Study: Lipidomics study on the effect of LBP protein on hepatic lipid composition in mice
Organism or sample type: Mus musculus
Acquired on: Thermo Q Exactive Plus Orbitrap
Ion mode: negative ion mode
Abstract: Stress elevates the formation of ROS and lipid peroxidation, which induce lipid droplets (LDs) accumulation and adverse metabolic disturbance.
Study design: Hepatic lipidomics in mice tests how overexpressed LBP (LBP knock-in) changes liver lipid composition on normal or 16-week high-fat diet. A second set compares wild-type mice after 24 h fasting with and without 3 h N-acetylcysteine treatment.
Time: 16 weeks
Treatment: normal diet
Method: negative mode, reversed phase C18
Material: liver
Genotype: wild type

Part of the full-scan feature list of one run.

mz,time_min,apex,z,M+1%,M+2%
380.7115,12.21,1.6e5,-,-,-
592.8334,12.21,8.3e4,-,-,-
587.6871,12.21,7.1e4,-,-,-
708.8241,12.21,6.7e4,-,-,-
550.8596,12.21,5.1e4,-,-,-
985.6298,12.21,4.4e4,-,-,-
587.2361,12.21,4.2e4,-,-,-
792.7888,12.21,3.7e4,-,-,-
336.8918,12.21,3.3e4,-,-,-
828.3889,12.21,3.2e4,-,-,-
510.8783,12.24,1.7e5,-,-,-
778.5720,12.24,1.3e5,1,54,-
692.8514,12.24,6.4e4,-,-,-
662.8308,12.24,5.7e4,-,-,-
411.8785,12.24,4.5e4,-,-,-
605.8847,12.24,3.8e4,-,-,-
760.8383,12.24,3.8e4,-,-,-
1092.2989,12.24,3.6e4,-,-,-
614.8353,12.24,3.5e4,-,-,-
540.9008,12.24,3.2e4,-,-,-
798.8069,12.24,3.2e4,-,-,-
728.5562,12.26,2.0e5,1,45,-
500.8493,12.26,5.6e4,-,-,-
590.8190,12.26,4.3e4,-,-,-
262.8047,12.26,4.2e4,-,-,-
432.8624,12.26,3.9e4,-,-,-
469.1070,12.26,3.6e4,-,-,-
502.8469,12.26,3.5e4,-,-,-
514.8165,12.26,3.3e4,-,-,-
460.8223,12.26,3.3e4,-,-,-
248.8852,12.26,3.2e4,-,-,-
226.9641,12.28,1.5e5,-,-,-
578.8658,12.28,1.4e5,-,-,-
580.8629,12.28,5.5e4,-,-,-
792.8556,12.28,4.6e4,-,-,-
458.8622,12.28,3.6e4,-,-,-
834.6182,12.33,1.4e5,1,44,-
1016.7209,12.33,1.4e5,1,68,-
861.6364,12.33,1.3e5,-,-,-
469.9101,12.33,5.1e4,-,-,-
565.5169,12.33,5.0e4,-,-,-
217.1058,12.33,3.8e4,-,-,-
201.9390,12.33,3.5e4,-,-,-
207.0493,12.33,3.3e4,-,-,-
223.0957,12.33,3.2e4,-,-,-
1197.6046,12.35,1.6e5,1,52,-
1139.5728,12.35,8.4e4,-,-,-
941.6315,12.35,8.4e4,-,-,-
1191.5865,12.35,8.1e4,1,74,-
1187.5751,12.35,6.3e4,-,-,-
506.3325,12.35,4.6e4,-,-,-
424.9086,12.35,4.3e4,-,-,-
253.1063,12.35,3.6e4,-,-,-
264.0284,12.35,3.4e4,-,-,-
983.6151,12.38,1.9e5,1,69,43
987.6287,12.38,1.8e5,1,50,-
797.6466,12.38,1.6e5,1,49,-
1055.6153,12.38,1.4e5,-,-,-
1051.5997,12.38,1.4e5,1,53,44
1003.5996,12.38,1.2e5,1,50,-
1123.6015,12.38,1.2e5,1,56,-
1071.5874,12.38,1.2e5,1,52,-
214.4175,12.38,1.1e5,-,-,-
939.5771,12.38,9.7e4,-,-,-
909.6334,12.38,9.1e4,-,-,-
874.6602,12.38,9.1e4,-,-,-
942.6427,12.38,9.1e4,-,-,-
1119.5846,12.38,8.1e4,-,-,-
214.6685,12.38,6.3e4,-,-,-
1007.5635,12.38,6.2e4,-,-,-
214.4239,12.38,5.9e4,-,-,-
1039.6359,12.38,5.5e4,-,-,-
1259.5731,12.38,5.5e4,-,-,-
971.6504,12.38,5.3e4,1,94,-
493.2388,12.38,5.1e4,-,-,-
299.0000,12.38,4.3e4,-,-,-
223.9763,12.38,3.8e4,-,-,-
990.7046,12.40,1.9e5,1,56,-
377.2702,12.40,1.2e5,-,-,-
491.3560,12.40,8.9e4,-,-,-
236.1035,12.40,8.2e4,-,-,-
361.1611,12.40,7.5e4,-,-,-
221.1527,12.40,6.2e4,-,-,-
230.0472,12.40,4.6e4,-,-,-
292.0426,12.40,3.7e4,-,-,-
287.1114,12.40,3.5e4,-,-,-
331.1742,12.40,3.5e4,-,-,-
271.1533,12.40,3.3e4,-,-,-
253.1426,12.40,3.3e4,-,-,-
860.6333,12.42,2.4e5,-,-,-
224.8016,12.42,2.0e5,-,-,-
223.0264,12.42,1.7e5,-,-,-
226.7991,12.42,1.6e5,-,-,-
301.5411,12.42,1.4e5,-,-,-
313.0763,12.42,1.2e5,-,-,-
344.1331,12.42,9.5e4,-,-,-
289.8834,12.42,5.2e4,-,-,-
403.2615,12.42,5.2e4,-,-,-
805.6184,12.42,5.1e4,-,-,-
380.2690,12.42,4.5e4,-,-,-
363.8735,12.42,4.4e4,-,-,-
208.0632,12.42,4.4e4,-,-,-
460.3272,12.42,4.1e4,-,-,-
275.1483,12.42,3.8e4,-,-,-
283.2257,12.42,3.8e4,-,-,-
205.0699,12.42,3.7e4,-,-,-
957.6012,12.44,1.9e5,1,54,47
961.6128,12.44,1.8e5,1,53,-
771.6302,12.44,1.4e5,1,63,-
977.5833,12.44,1.4e5,1,35,-
207.9137,12.44,1.3e5,-,-,-
213.0134,12.44,9.3e4,-,-,-
973.5860,12.44,8.9e4,-,-,-
1233.5586,12.44,7.1e4,-,-,-
1120.5907,12.44,6.0e4,-,-,-
928.6204,12.44,5.9e4,-,-,-
208.1647,12.44,5.8e4,-,-,-
905.5983,12.44,5.3e4,-,-,-
297.1686,12.44,4.4e4,-,-,-
976.5826,12.44,4.2e4,-,-,-
572.1751,12.44,4.1e4,-,-,-
346.0157,12.44,3.9e4,-,-,-
248.0548,12.44,3.8e4,-,-,-
256.8612,12.44,3.7e4,-,-,-
303.1427,12.44,3.4e4,-,-,-
245.1012,12.44,3.3e4,-,-,-
1029.5998,12.47,1.6e5,1,63,-
913.5621,12.47,1.4e5,1,39,-
1097.5858,12.47,1.3e5,1,64,-
1025.5881,12.47,1.3e5,1,74,36
1045.5739,12.47,1.2e5,1,56,-
1165.5727,12.47,1.0e5,1,59,-
1239.5772,12.47,9.9e4,1,81,-
1113.5589,12.47,8.6e4,-,-,-
883.6168,12.47,8.2e4,1,80,-
1093.5762,12.47,7.9e4,-,-,-
472.3332,12.47,5.4e4,-,-,-
1249.5317,12.47,5.4e4,-,-,-
1109.5580,12.47,5.1e4,-,-,-
307.1894,12.47,5.0e4,-,-,-
945.6338,12.47,4.8e4,-,-,-
513.3399,12.47,4.2e4,-,-,-
264.9327,12.47,4.1e4,-,-,-
700.4777,12.47,4.0e4,-,-,-
327.2519,12.47,3.8e4,-,-,-
1171.5900,12.49,1.8e5,1,54,-
1181.5490,12.49,5.6e4,-,-,-
214.9528,12.49,4.6e4,-,-,-
249.1477,12.49,4.1e4,-,-,-
284.1930,12.49,4.1e4,-,-,-
238.8683,12.49,3.7e4,-,-,-
363.9401,12.49,3.6e4,-,-,-
202.9379,12.51,4.4e4,-,-,-
316.8850,12.51,4.3e4,-,-,-
231.0028,12.51,3.6e4,-,-,-
691.5329,12.51,3.6e4,-,-,-
844.6476,12.54,1.5e5,1,48,-
332.8577,12.56,3.7e4,-,-,-
763.6053,12.58,1.6e5,1,52,-
894.6011,12.60,3.2e4,-,-,-
231.8694,12.60,3.2e4,-,-,-
708.8243,12.63,7.3e4,-,-,-
514.8164,12.63,3.9e4,-,-,-
886.6496,12.65,4.5e4,-,-,-
438.8711,12.65,4.2e4,-,-,-
682.8186,12.65,4.2e4,-,-,-
222.9818,12.65,3.6e4,-,-,-
209.0800,12.65,3.5e4,-,-,-
310.8556,12.65,3.4e4,-,-,-
448.8478,12.65,3.3e4,-,-,-
772.5822,12.67,2.4e5,1,51,-
840.5681,12.67,6.9e4,1,55,-
384.8723,12.67,5.2e4,-,-,-
908.5553,12.67,3.8e4,-,-,-
654.5565,12.69,2.0e5,1,51,36
798.5980,12.69,5.4e4,-,-,-
728.8081,12.69,4.1e4,-,-,-
494.8336,12.69,3.9e4,-,-,-
608.8078,12.69,3.5e4,-,-,-
522.8311,12.69,3.3e4,-,-,-
763.6055,12.72,1.5e5,-,-,-
524.8453,12.72,9.9e4,-,-,-
476.7945,12.72,3.9e4,-,-,-
463.8936,12.72,3.5e4,-,-,-
740.7798,12.72,3.4e4,-,-,-
598.8502,12.74,1.8e5,-,-,-
628.5408,12.74,1.8e5,1,44,35
527.4436,12.74,7.7e4,-,-,-
808.5282,12.74,4.7e4,-,-,-
726.6212,12.74,3.6e4,-,-,-
844.6396,12.76,1.9e5,-,-,-
936.5750,12.76,1.5e5,1,60,-
436.8747,12.76,1.4e5,-,-,-
922.6553,12.76,9.0e4,1,59,-
506.8583,12.76,4.4e4,-,-,-
716.8382,12.76,3.9e4,-,-,-
859.6864,12.79,1.4e5,1,52,-
447.9061,12.79,4.0e4,-,-,-
614.8301,12.79,3.8e4,-,-,-
430.8589,12.79,3.8e4,-,-,-
454.8440,12.79,3.7e4,-,-,-
707.5905,12.81,1.7e5,-,-,-
404.9265,12.81,7.6e4,-,-,-
214.9493,12.83,5.0e4,-,-,-
550.8596,12.83,4.9e4,-,-,-
312.8735,12.83,3.8e4,-,-,-
896.6397,12.85,1.6e5,1,44,-
833.6708,12.85,1.3e5,1,60,-
639.8529,12.85,3.4e4,-,-,-
460.3274,12.85,3.2e4,-,-,-
654.5562,12.88,1.6e5,-,-,-
588.6878,12.88,1.3e5,-,-,-
730.8182,12.88,4.2e4,-,-,-
446.8293,12.88,3.5e4,-,-,-
672.7917,12.88,3.4e4,-,-,-
650.8645,12.90,1.4e5,-,-,-
871.6866,12.90,6.0e4,1,76,-
630.8085,12.90,3.6e4,-,-,-
808.7663,12.90,3.3e4,-,-,-
604.8066,12.92,4.4e4,-,-,-
392.8355,12.92,3.8e4,-,-,-
570.8345,12.92,3.5e4,-,-,-
404.8793,12.95,6.2e4,-,-,-
492.8953,12.95,5.1e4,-,-,-
754.8205,12.95,3.6e4,-,-,-
230.0473,12.95,3.3e4,-,-,-
294.1772,12.97,3.6e4,-,-,-
1049.6331,12.99,1.9e5,1,54,-
1117.6190,12.99,1.2e5,1,63,-
903.6300,12.99,8.7e4,1,64,-
835.6429,12.99,8.2e4,1,72,-
971.6165,12.99,6.8e4,-,-,-
877.6970,12.99,6.0e4,1,87,-
239.9476,12.99,4.3e4,-,-,-
468.8323,12.99,3.8e4,-,-,-
231.8690,12.99,3.5e4,-,-,-
249.1477,12.99,3.2e4,-,-,-
430.8588,13.02,4.2e4,-,-,-
526.8493,13.02,3.6e4,-,-,-
271.1532,13.02,3.3e4,-,-,-
379.9191,13.04,5.0e4,-,-,-
760.8382,13.04,4.7e4,-,-,-
560.8826,13.04,3.5e4,-,-,-
686.8337,13.06,5.2e4,-,-,-
740.8425,13.06,3.8e4,-,-,-
215.0271,13.06,3.7e4,-,-,-
238.8684,13.06,3.4e4,-,-,-
682.8179,13.06,3.3e4,-,-,-
588.6878,13.09,1.9e5,-,-,-
1323.3181,13.09,8.5e4,-,-,-
223.0264,13.09,5.7e4,-,-,-
249.8061,13.09,4.1e4,-,-,-
634.8874,13.09,3.5e4,-,-,-
750.8060,13.09,3.2e4,-,-,-
472.9137,13.11,4.6e4,-,-,-
494.6143,13.11,4.3e4,-,-,-
403.2616,13.11,3.2e4,-,-,-
672.7914,13.13,3.4e4,-,-,-
657.8854,13.13,3.2e4,-,-,-
719.4920,13.15,1.5e5,1,29,-
722.4916,13.15,7.5e4,-,-,-
587.2359,13.15,3.9e4,-,-,-
637.5863,13.15,3.9e4,-,-,-
536.8188,13.15,3.8e4,-,-,-
469.0182,13.18,3.2e4,-,-,-
792.5336,13.20,1.2e5,1,49,-
710.6268,13.20,7.3e4,-,-,-
526.8652,13.20,4.5e4,-,-,-
678.6005,13.22,2.0e5,-,-,-
695.5905,13.22,5.8e4,-,-,-
700.5973,13.22,4.5e4,-,-,-
574.8465,13.22,4.0e4,-,-,-
774.5223,13.22,3.9e4,-,-,-
428.9588,13.22,3.6e4,-,-,-
434.8595,13.22,3.5e4,-,-,-
740.7798,13.22,3.3e4,-,-,-
374.8308,13.22,3.2e4,-,-,-
332.8577,13.22,3.2e4,-,-,-
766.5171,13.24,1.6e5,1,45,-
668.5721,13.24,1.2e5,1,53,-
586.6856,13.24,9.2e4,-,-,-
684.6110,13.24,7.7e4,-,-,-
587.6871,13.24,7.5e4,-,-,-
692.8516,13.24,6.6e4,-,-,-
363.8737,13.24,3.3e4,-,-,-
802.8123,13.27,4.6e4,-,-,-
275.1482,13.27,4.0e4,-,-,-
579.2381,13.27,3.8e4,-,-,-
822.5436,13.27,3.7e4,-,-,-
562.8207,13.29,3.6e4,-,-,-
652.5853,13.31,2.0e5,1,37,-
556.8775,13.31,9.2e4,-,-,-
642.5564,13.31,8.5e4,-,-,-
249.9620,13.31,6.0e4,-,-,-
782.8272,13.31,4.7e4,-,-,-
792.7881,13.31,4.5e4,-,-,-
218.9806,13.31,3.8e4,-,-,-
301.5432,13.31,3.8e4,-,-,-
636.8235,13.34,5.4e4,-,-,-
393.8912,13.34,4.9e4,-,-,-
712.8341,13.34,4.6e4,-,-,-
699.5852,13.34,3.9e4,-,-,-
842.6681,13.36,1.9e5,1,53,-
764.5016,13.36,1.9e5,1,49,-
504.8617,13.36,1.3e5,-,-,-
682.5950,13.36,1.0e5,-,-,-
672.5667,13.36,6.5e4,-,-,-
215.0651,13.36,5.4e4,-,-,-
526.8498,13.36,4.2e4,-,-,-
479.8655,13.36,3.8e4,-,-,-
682.8195,13.36,3.3e4,-,-,-
537.0938,13.36,3.2e4,-,-,-
318.8693,13.36,3.2e4,-,-,-
704.8107,13.38,4.1e4,-,-,-
459.8810,13.38,3.7e4,-,-,-
682.8134,13.38,3.5e4,-,-,-
798.8058,13.38,3.2e4,-,-,-
312.8735,13.41,3.4e4,-,-,-
325.9040,13.41,3.2e4,-,-,-
760.5068,13.43,1.7e5,1,48,-
1018.7378,13.43,9.8e4,-,-,-
668.5716,13.43,4.6e4,-,-,-
454.9243,13.43,3.2e4,-,-,-
1092.2994,13.45,5.2e4,-,-,-
590.8197,13.45,4.0e4,-,-,-
582.8054,13.45,3.6e4,-,-,-
392.8932,13.47,4.9e4,-,-,-
572.1748,13.47,4.7e4,-,-,-
770.7947,13.47,3.3e4,-,-,-
1005.6173,13.50,7.7e4,-,-,-
1209.5769,13.50,5.6e4,-,-,-
214.9525,13.50,5.6e4,-,-,-
911.6491,13.50,4.5e4,-,-,-
229.1789,13.50,3.9e4,-,-,-
221.1528,13.50,3.4e4,-,-,-
215.0296,13.50,3.2e4,-,-,-
849.6571,13.52,2.5e5,1,58,39
917.6448,13.52,2.2e5,1,50,45
1131.6343,13.52,2.2e5,1,53,26
985.6323,13.52,1.4e5,1,68,62
1199.6210,13.52,1.3e5,1,60,-
1057.6302,13.52,1.1e5,1,61,-
989.6442,13.52,1.1e5,-,-,-
1053.6197,13.52,1.0e5,1,56,47
941.5939,13.52,9.3e4,-,-,-
1073.6031,13.52,8.5e4,-,-,-
1267.6078,13.52,8.1e4,1,80,-
1193.6016,13.52,7.7e4,-,-,-
214.9216,13.52,7.7e4,-,-,-
229.8724,13.52,7.6e4,-,-,-
1121.6052,13.52,7.5e4,-,-,-
799.6649,13.52,7.1e4,-,-,-
876.6766,13.52,6.8e4,-,-,-
1012.6458,13.52,6.5e4,-,-,-
944.6568,13.52,5.9e4,-,-,-
1141.5899,13.52,5.7e4,-,-,-
236.1035,13.52,5.6e4,-,-,-
1189.5911,13.52,5.6e4,-,-,-
1079.6223,13.52,5.3e4,-,-,-
1001.6132,13.52,5.0e4,1,80,-
943.6479,13.52,5.0e4,-,-,-
269.1376,13.52,4.0e4,-,-,-
579.2381,13.52,3.8e4,-,-,-
201.9390,13.52,3.7e4,-,-,-
203.0906,13.52,3.7e4,-,-,-
460.3274,13.52,3.6e4,-,-,-
527.3557,13.52,3.6e4,-,-,-
1090.3018,13.52,3.6e4,-,-,-
225.1476,13.52,3.6e4,-,-,-
249.1477,13.52,3.6e4,-,-,-
213.0134,13.54,9.2e4,-,-,-
1125.6157,13.54,8.8e4,-,-,-
491.3564,13.54,6.8e4,-,-,-
805.6186,13.54,5.7e4,1,66,-
294.1772,13.54,4.7e4,-,-,-
1011.6359,13.54,4.7e4,-,-,-
506.3326,13.54,4.2e4,-,-,-
215.1727,13.54,3.8e4,-,-,-
513.3762,13.54,3.2e4,-,-,-
630.8090,13.57,3.4e4,-,-,-
458.8774,13.59,6.1e4,-,-,-
243.1947,13.59,4.7e4,-,-,-
230.0473,13.59,3.6e4,-,-,-
222.9818,13.59,3.3e4,-,-,-
262.8046,13.61,5.9e4,-,-,-
334.8953,13.61,5.2e4,-,-,-
472.9138,13.61,4.5e4,-,-,-
614.8286,13.61,3.7e4,-,-,-
294.9513,13.64,1.3e5,-,-,-
459.8809,13.64,4.3e4,-,-,-
472.3334,13.64,3.6e4,-,-,-
522.8303,13.64,3.3e4,-,-,-
214.0127,13.64,3.2e4,-,-,-
394.8503,13.66,3.9e4,-,-,-
492.6140,13.66,3.7e4,-,-,-
448.8482,13.66,3.2e4,-,-,-
724.7992,13.70,5.8e4,-,-,-
360.9719,13.70,4.7e4,-,-,-
292.9847,13.70,4.1e4,-,-,-
634.8869,13.70,3.9e4,-,-,-
